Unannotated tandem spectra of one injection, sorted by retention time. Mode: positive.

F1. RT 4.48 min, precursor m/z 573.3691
186.057:27
197.084:26
198.096:23
224.108:23
270.182:24
272.203:35
273.213:23
284.198:26
285.200:23
286.181:1000
287.180:149
288.196:379
289.200:34
292.098:24
298.212:47
300.208:29
315.230:37
327.202:24
379.167:31
404.063:26
525.104:32
562.284:26

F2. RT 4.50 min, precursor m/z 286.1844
146.060:71
147.068:60
156.077:48
158.062:119
159.069:647
160.074:95
162.055:240
172.076:210
174.056:80
175.063:431
176.070:63
183.068:155
184.076:342
185.083:109
186.069:56
188.072:119
198.091:495
199.095:121
226.120:59
240.140:60
284.201:92
286.182:1000

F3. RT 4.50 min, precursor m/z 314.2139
158.058:139
159.068:537
160.073:284
162.060:130
172.074:384
173.076:76
174.052:182
175.059:103
176.070:103
183.072:95
184.076:242
185.086:201
186.063:95
187.093:79
188.068:110
189.045:76
196.074:79
198.091:139
199.102:81
212.102:91
296.207:162
314.209:1000

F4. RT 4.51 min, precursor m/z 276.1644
146.061:35
147.067:79
159.070:29
160.071:37
175.062:478
176.067:70
188.071:113
189.075:37
273.207:185
274.183:1000

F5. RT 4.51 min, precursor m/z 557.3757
185.076:36
198.096:28
210.929:31
261.061:32
265.155:38
270.187:1000
271.186:202
272.201:437
273.210:50
273.987:27
274.243:49
284.205:157
285.206:118
286.182:321
287.179:27
288.194:340
289.001:27
289.200:79
298.208:76
320.183:27
491.142:27
555.292:27

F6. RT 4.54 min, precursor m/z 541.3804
270.187:1000
271.190:280
272.202:908
273.205:146

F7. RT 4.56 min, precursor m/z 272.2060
130.065:8
158.060:8
159.069:304
160.072:40
168.081:16
172.077:181
173.081:39
175.063:9
184.077:88
185.083:54
186.091:37
198.091:8
270.188:108
272.204:1000

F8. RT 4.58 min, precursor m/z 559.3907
172.071:21
270.188:443
271.187:77
272.202:1000
273.205:291
284.199:20
286.182:30
288.197:916
289.200:153
290.220:29
298.208:20
300.188:25
444.960:24

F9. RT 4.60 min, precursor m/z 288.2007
130.064:9
144.045:11
146.059:12
147.068:12
158.060:25
159.069:272
160.071:28
162.056:81
163.057:9
172.076:58
173.081:17
175.063:86
176.068:18
186.089:76
187.091:11
188.072:21
189.079:7
200.105:12
214.121:11
270.186:18
286.184:23
288.199:1000

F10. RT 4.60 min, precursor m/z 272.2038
146.062:18
147.066:11
158.061:17
159.069:390
160.073:36
168.081:32
169.083:10
172.076:156
173.079:40
175.060:66
184.076:200
185.081:168
186.088:66
188.074:17
202.085:8
270.186:293
272.201:1000

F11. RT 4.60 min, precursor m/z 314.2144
146.058:60
158.059:124
159.068:489
160.076:115
162.056:93
172.076:356
173.081:55
174.054:64
175.062:140
176.065:53
183.073:75
184.076:184
186.088:120
188.068:99
189.078:41
197.088:58
198.092:125
216.104:55
226.126:93
296.203:70
312.204:46
314.214:1000

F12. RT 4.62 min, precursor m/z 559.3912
150.964:60
159.066:60
254.125:51
270.180:249
271.185:196
272.202:1000
273.211:143
274.145:68
286.182:94
288.196:679
289.201:89
290.205:45
298.223:98
299.221:49
300.199:62
538.272:43

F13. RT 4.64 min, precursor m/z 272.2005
146.063:81
147.063:44
158.063:51
159.068:282
160.072:38
162.046:26
168.084:90
172.078:267
173.083:61
174.055:40
175.058:207
184.076:302
185.084:198
186.060:351
187.098:27
188.066:38
189.085:50
201.079:43
202.090:36
212.116:25
270.187:309
272.199:1000

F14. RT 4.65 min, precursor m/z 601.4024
154.137:65
162.054:50
172.071:39
212.103:40
217.064:30
220.061:30
272.218:33
280.301:44
288.192:323
289.197:43
299.221:39
301.176:33
312.193:181
314.212:1000
314.798:29
315.218:189
371.191:30
386.274:39
415.211:52
424.744:37
449.111:33
598.332:42

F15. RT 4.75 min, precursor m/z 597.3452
129.056:46
142.883:46
175.061:42
186.091:47
188.071:91
236.066:57
284.191:69
286.179:115
296.202:46
297.206:66
298.215:1000
299.226:260
310.171:77
311.090:53
312.197:230
313.202:83
314.214:129
315.207:71
349.153:55
397.236:46
433.086:42
533.328:55

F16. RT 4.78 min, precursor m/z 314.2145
146.058:61
158.060:131
159.068:400
160.073:137
162.055:167
172.076:272
174.055:84
175.062:207
176.064:42
184.075:160
185.083:83
186.088:49
188.072:64
196.077:37
198.089:115
199.096:48
202.087:45
212.108:52
216.103:40
296.203:44
312.219:45
314.213:1000

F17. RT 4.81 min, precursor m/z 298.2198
146.063:48
158.059:24
159.067:406
160.073:38
168.081:33
172.076:217
173.079:62
174.055:16
175.060:81
184.076:131
185.081:52
186.090:15
187.102:17
196.075:42
198.088:49
200.103:25
210.089:104
211.093:30
212.106:26
214.125:20
296.202:227
298.217:1000

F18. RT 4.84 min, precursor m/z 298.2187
130.064:27
146.058:27
158.060:33
159.068:451
160.075:62
168.082:21
172.078:270
173.083:50
174.061:32
175.064:24
184.075:154
185.084:172
186.087:35
196.080:30
198.089:22
199.091:24
210.094:44
212.104:23
224.107:35
242.158:26
296.202:178
298.217:1000

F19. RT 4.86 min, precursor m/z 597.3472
70.060:62
111.043:79
153.126:74
155.811:106
159.066:55
171.136:115
173.018:60
195.013:82
198.096:72
199.102:94
245.103:70
284.264:98
286.180:72
296.208:70
298.208:82
312.225:127
313.242:62
314.212:1000
315.218:70
402.169:58
561.290:127
595.390:58

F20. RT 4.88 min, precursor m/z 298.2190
146.048:19
158.061:23
159.004:16
159.069:336
160.072:48
168.085:27
172.075:258
173.082:86
174.084:23
175.061:30
184.074:252
184.842:16
185.083:223
186.089:112
188.074:33
197.083:16
198.096:74
200.111:18
214.122:16
259.118:20
296.197:102
298.218:1000

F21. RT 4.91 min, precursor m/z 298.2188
105.028:23
130.064:14
144.039:15
159.068:351
160.077:17
161.082:14
168.083:39
172.078:158
173.081:58
174.054:25
175.062:17
184.076:256
185.083:233
186.088:69
187.090:17
189.078:13
198.095:46
210.093:14
211.096:24
212.104:16
296.202:67
298.217:1000

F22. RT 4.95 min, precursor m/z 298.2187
146.063:18
158.063:24
159.068:278
160.073:52
168.076:16
172.077:239
173.083:25
183.069:31
184.075:270
185.083:264
186.087:48
198.091:24
199.097:15
200.107:16
210.091:38
211.102:39
214.100:11
227.123:19
254.166:11
266.142:12
296.203:89
298.215:1000

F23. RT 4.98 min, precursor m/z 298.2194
130.061:12
146.059:13
158.059:11
159.068:359
160.074:54
168.082:36
172.075:166
173.081:33
175.067:13
183.070:29
184.075:323
185.082:198
186.089:65
196.078:15
198.096:25
199.097:18
210.092:20
228.127:14
242.155:14
256.171:12
296.196:33
298.217:1000

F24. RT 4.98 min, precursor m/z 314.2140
146.059:86
147.064:32
159.067:350
160.071:32
162.054:115
172.078:88
173.081:36
174.058:82
175.063:228
176.069:55
184.076:115
185.083:31
186.084:59
188.072:127
198.091:94
199.095:42
202.091:64
227.102:22
245.106:33
263.135:25
312.224:68
314.211:1000

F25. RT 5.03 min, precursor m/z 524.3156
124.997:138
137.136:149
153.125:138
169.041:160
187.058:171
209.085:122
211.131:900
229.156:122
243.070:116
245.102:204
280.301:122
286.190:122
305.126:182
335.146:149
348.153:210
357.189:917
381.258:1000
382.250:221
391.212:210
409.188:254
427.283:133
479.235:144

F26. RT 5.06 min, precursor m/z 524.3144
98.977:164
124.990:126
153.127:353
169.045:88
171.136:196
172.105:82
173.009:82
203.047:88
211.132:325
263.061:82
270.171:104
287.129:101
305.128:79
335.136:88
339.173:110
357.189:1000
358.191:101
381.261:716
411.205:79
416.236:76
433.246:76
524.315:76

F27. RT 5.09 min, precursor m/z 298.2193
154.066:8
159.069:189
160.072:8
168.082:64
172.077:142
173.079:23
184.076:310
185.083:277
186.091:100
187.096:7
198.090:50
199.104:16
200.103:11
212.099:6
226.104:6
298.218:1000

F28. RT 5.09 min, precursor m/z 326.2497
146.026:81
158.061:70
159.068:394
160.073:163
161.070:73
162.046:93
172.077:500
173.079:175
176.070:55
183.067:120
184.072:327
185.085:134
186.095:58
188.055:48
198.090:252
199.098:149
200.111:54
212.109:60
214.121:95
216.108:59
225.131:73
324.233:1000

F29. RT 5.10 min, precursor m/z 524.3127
125.140:77
129.049:72
135.114:87
144.082:79
153.123:115
169.050:92
172.992:113
183.103:174
185.007:172
203.025:77
203.097:74
209.091:85
211.132:974
263.042:128
281.124:138
285.210:97
313.162:77
357.183:479
379.241:82
381.264:1000
391.163:82
434.242:128

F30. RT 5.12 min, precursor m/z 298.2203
158.056:10
159.068:299
160.073:20
168.079:50
172.076:153
173.084:29
182.096:7
184.076:265
185.084:233
186.090:80
187.097:9
198.092:37
199.091:9
200.106:7
212.106:6
228.140:6
298.218:1000

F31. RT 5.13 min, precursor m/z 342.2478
118.055:148
130.064:170
146.063:135
158.063:253
159.070:1000
165.136:153
172.074:297
175.063:406
176.062:153
184.078:210
186.084:310
188.074:170
196.080:258
197.075:153
198.086:135
199.066:131
214.110:288
230.149:114
244.130:166
294.193:122
324.245:131
340.222:279

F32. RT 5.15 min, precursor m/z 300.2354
144.074:6
146.058:6
158.055:9
159.069:158
160.072:49
168.080:16
170.064:6
172.075:129
173.083:30
174.081:10
175.065:9
176.032:5
183.069:5
184.077:80
185.083:21
186.088:28
199.106:5
214.120:11
242.152:13
298.216:173
300.233:1000

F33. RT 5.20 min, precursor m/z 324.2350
109.097:51
146.079:62
159.070:196
160.076:63
168.081:65
172.076:500
180.089:57
181.066:55
183.009:57
184.077:312
185.077:92
187.093:51
190.034:89
197.084:47
198.092:475
199.099:125
200.102:70
210.093:65
214.107:52
245.112:49
298.219:52
324.230:1000

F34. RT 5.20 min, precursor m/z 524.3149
85.035:112
124.990:192
153.126:276
171.137:460
185.076:112
211.130:704
221.106:112
229.145:108
242.147:116
245.032:108
263.041:108
269.114:104
272.155:260
314.122:104
357.191:844
363.106:108
363.251:132
381.251:1000
382.251:112
413.055:124
442.060:164
509.360:128

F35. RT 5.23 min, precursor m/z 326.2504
159.069:266
160.074:88
162.038:37
172.074:518
173.076:137
183.066:42
184.073:219
185.087:86
186.089:63
187.085:51
193.893:48
198.092:297
200.102:50
202.091:91
203.078:38
210.092:38
212.106:53
224.108:37
252.138:53
253.141:37
324.234:691
326.248:1000

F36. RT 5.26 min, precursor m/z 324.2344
159.068:250
160.074:103
168.082:38
169.090:23
172.077:455
173.084:74
182.095:50
183.067:55
184.075:195
185.082:93
186.091:73
198.092:259
199.096:117
200.098:40
202.118:21
210.092:40
212.109:36
225.112:23
230.150:22
256.174:46
306.219:26
324.231:1000

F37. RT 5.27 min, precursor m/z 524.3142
85.025:125
153.125:219
158.997:76
171.130:130
172.138:64
182.997:93
186.088:68
209.082:108
211.130:552
221.111:102
227.095:95
245.115:66
263.050:130
287.124:79
305.130:93
317.117:78
331.144:121
357.191:584
373.154:153
381.258:1000
409.171:74
423.279:68

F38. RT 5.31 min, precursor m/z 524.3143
85.027:134
117.001:95
135.114:93
153.125:314
154.136:97
169.052:124
171.139:286
211.128:807
221.031:101
245.031:89
263.051:132
287.125:91
323.132:128
331.145:110
355.219:91
357.187:915
381.255:1000
409.175:146
415.234:126
416.235:99
433.272:97
434.259:105

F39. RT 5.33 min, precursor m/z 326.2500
146.016:46
158.062:39
161.147:30
172.075:195
174.084:30
175.064:50
183.073:67
184.073:176
185.083:63
186.092:42
188.114:39
190.032:192
198.094:137
199.097:40
203.061:51
205.100:31
210.096:50
221.102:39
226.125:36
256.171:36
324.234:185
326.245:1000

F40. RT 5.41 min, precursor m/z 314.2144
105.002:83
146.060:102
147.066:75
159.077:113
161.050:83
173.076:66
174.055:168
175.063:600
176.074:138
186.048:88
187.058:108
188.072:489
189.075:116
199.066:55
202.090:61
213.107:86
244.145:69
268.205:80
273.102:64
296.197:77
312.229:271
314.217:1000

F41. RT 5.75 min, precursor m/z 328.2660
120.023:62
124.990:35
146.024:52
159.069:177
160.072:86
167.005:35
167.999:51
168.081:42
172.073:122
173.076:52
178.008:41
184.071:77
185.078:51
186.005:46
190.025:41
207.123:37
209.081:45
217.083:42
221.102:42
267.151:39
326.248:98
328.262:1000

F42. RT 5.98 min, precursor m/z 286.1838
69.071:46
133.047:49
142.061:51
146.060:58
147.067:295
159.066:100
161.130:56
162.052:47
171.061:60
174.056:88
175.059:886
176.065:95
183.060:49
186.054:631
187.055:218
188.076:257
189.074:118
198.087:88
200.068:139
202.095:62
249.260:90
286.181:1000

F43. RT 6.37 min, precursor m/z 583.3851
70.065:79
169.051:158
187.067:76
211.132:82
239.164:323
267.185:128
270.192:82
287.183:98
293.176:76
296.199:101
297.196:95
298.233:101
368.363:125
385.217:511
386.227:168
421.230:73
437.327:696
438.335:258
579.676:109
581.258:71
581.479:84
583.379:1000

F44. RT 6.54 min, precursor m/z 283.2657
107.096:124
112.120:157
120.058:132
133.069:132
146.062:178
147.065:211
149.137:120
154.065:124
155.072:120
175.056:136
176.074:132
180.078:190
184.076:256
186.055:1000
188.071:252
197.065:145
198.087:198
202.099:264
206.097:165
226.095:558
227.104:190
229.106:124

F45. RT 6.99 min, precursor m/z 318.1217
90.026:53
95.085:82
119.086:57
123.080:118
126.011:66
135.109:77
154.019:157
161.050:61
163.114:68
175.061:80
176.091:55
198.078:53
237.096:77
259.190:94
260.060:1000
261.059:73
262.054:242
300.226:144
301.231:123
315.214:70
316.120:364
316.262:656

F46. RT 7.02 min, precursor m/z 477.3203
135.047:129
153.053:485
154.065:111
171.067:503
198.150:117
201.167:134
202.108:211
221.235:140
235.058:152
248.165:164
253.069:117
305.171:357
305.305:170
365.193:1000
366.190:152
417.293:275
418.283:140
419.244:187
435.318:117
437.268:140
474.364:82
475.361:123

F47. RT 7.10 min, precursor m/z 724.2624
157.078:28
286.190:32
289.222:28
333.038:36
359.046:66
360.055:32
399.075:43
401.062:32
415.109:65
417.114:47
433.118:67
477.084:28
581.950:39
667.201:182
668.202:44
669.195:74
683.232:1000
684.238:325
685.232:432
686.233:62
687.231:31
721.373:34

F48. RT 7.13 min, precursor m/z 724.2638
241.194:37
279.117:36
333.024:46
335.030:42
359.043:39
361.046:43
399.077:74
415.110:64
417.104:32
418.109:31
433.119:30
493.153:51
627.165:47
628.162:35
667.199:149
668.195:44
669.200:39
683.229:1000
684.231:343
685.229:463
686.233:90
687.243:33

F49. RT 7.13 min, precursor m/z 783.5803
256.222:40
258.144:32
260.165:30
267.151:30
279.161:89
281.166:43
286.180:29
301.146:44
302.140:48
335.123:29
387.269:32
391.280:339
392.281:106
393.297:1000
394.299:265
395.295:51
404.100:30
404.831:39
413.264:901
414.267:300
415.265:92
423.326:41

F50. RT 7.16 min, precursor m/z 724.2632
210.956:105
260.151:118
279.149:144
286.190:87
331.040:87
333.030:97
359.038:226
362.037:105
377.066:118
415.112:84
417.129:142
520.410:81
627.163:115
652.164:81
667.200:475
669.195:115
680.988:108
683.232:1000
684.228:189
685.231:420
685.430:118
686.223:197

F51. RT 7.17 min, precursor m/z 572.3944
135.076:59
147.112:57
220.136:75
230.124:197
248.131:121
266.137:203
286.172:75
287.183:66
288.193:57
289.172:62
302.183:57
306.129:60
315.218:59
317.218:73
338.211:57
400.243:71
400.444:71
460.264:121
512.367:229
513.375:88
569.369:84
572.389:1000

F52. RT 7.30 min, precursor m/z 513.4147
71.083:52
133.039:38
161.025:38
185.153:29
473.115:32
473.420:69
513.409:1000

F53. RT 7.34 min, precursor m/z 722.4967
286.211:46
327.074:41
383.134:113
410.235:43
439.202:544
440.215:201
495.263:1000
496.261:199
497.244:48
551.323:467
552.331:294
577.512:131
578.546:65
607.389:770
608.393:249
609.393:112
663.446:275
664.451:131
685.432:966
686.433:201
706.150:45
720.005:55

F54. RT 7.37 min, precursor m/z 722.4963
327.080:73
383.142:242
384.126:50
439.204:317
440.198:103
441.212:58
495.266:940
496.272:357
498.287:58
551.326:790
552.328:270
554.061:52
554.301:48
559.566:87
577.515:54
607.385:1000
608.396:218
609.407:65
663.461:194
664.463:212
685.435:857
686.417:99

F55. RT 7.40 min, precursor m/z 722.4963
251.045:50
327.068:75
383.140:228
384.134:110
439.200:528
440.209:180
456.366:50
495.262:1000
496.265:346
497.278:107
503.702:53
551.328:798
552.334:171
607.393:590
608.392:316
609.416:55
663.456:432
664.450:186
685.433:851
686.448:110
687.675:46
699.611:59

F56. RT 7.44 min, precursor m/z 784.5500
122.096:1000
123.098:269
124.090:140
267.203:33
439.191:70
495.261:66
496.281:28
551.333:101
552.350:45
553.309:25
585.382:58
607.382:165
608.397:42
633.299:30
663.448:40
735.478:42

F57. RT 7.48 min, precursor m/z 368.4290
223.477:57
366.379:124
368.426:1000

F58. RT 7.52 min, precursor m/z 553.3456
109.084:83
166.096:62
260.166:49
288.243:57
296.339:72
298.345:111
371.240:80
386.161:70
412.265:70
441.230:109
497.284:388
498.277:90
499.291:47
501.451:83
512.386:52
549.345:54
550.624:1000
551.412:52
551.632:398

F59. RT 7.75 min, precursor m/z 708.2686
279.112:54
299.016:69
315.051:46
317.032:67
333.035:65
383.078:101
433.112:99
435.105:43
547.414:39
614.180:44
635.173:41
651.199:118
652.191:43
653.192:50
667.230:1000
668.233:338
669.222:344
670.224:118
671.213:54
685.246:63
687.247:52
705.503:53

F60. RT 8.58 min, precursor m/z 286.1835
144.048:170
146.055:255
147.061:262
159.070:184
160.072:163
172.071:397
174.059:206
175.064:944
186.053:872
187.058:199
188.074:426
190.086:319
198.096:163
199.085:199
201.082:326
202.086:184
214.088:177
230.110:362
240.230:206
241.245:192
244.304:1000
270.181:440

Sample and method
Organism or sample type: Pseudomonas aeruginosa
MS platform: microTOF LC
Study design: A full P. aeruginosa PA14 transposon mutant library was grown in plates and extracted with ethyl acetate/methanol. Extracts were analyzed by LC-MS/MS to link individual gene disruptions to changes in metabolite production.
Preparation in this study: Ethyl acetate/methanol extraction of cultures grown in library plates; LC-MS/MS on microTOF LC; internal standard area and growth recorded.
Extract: ethyl acetate/methanol
Strain: PA14
Genotype: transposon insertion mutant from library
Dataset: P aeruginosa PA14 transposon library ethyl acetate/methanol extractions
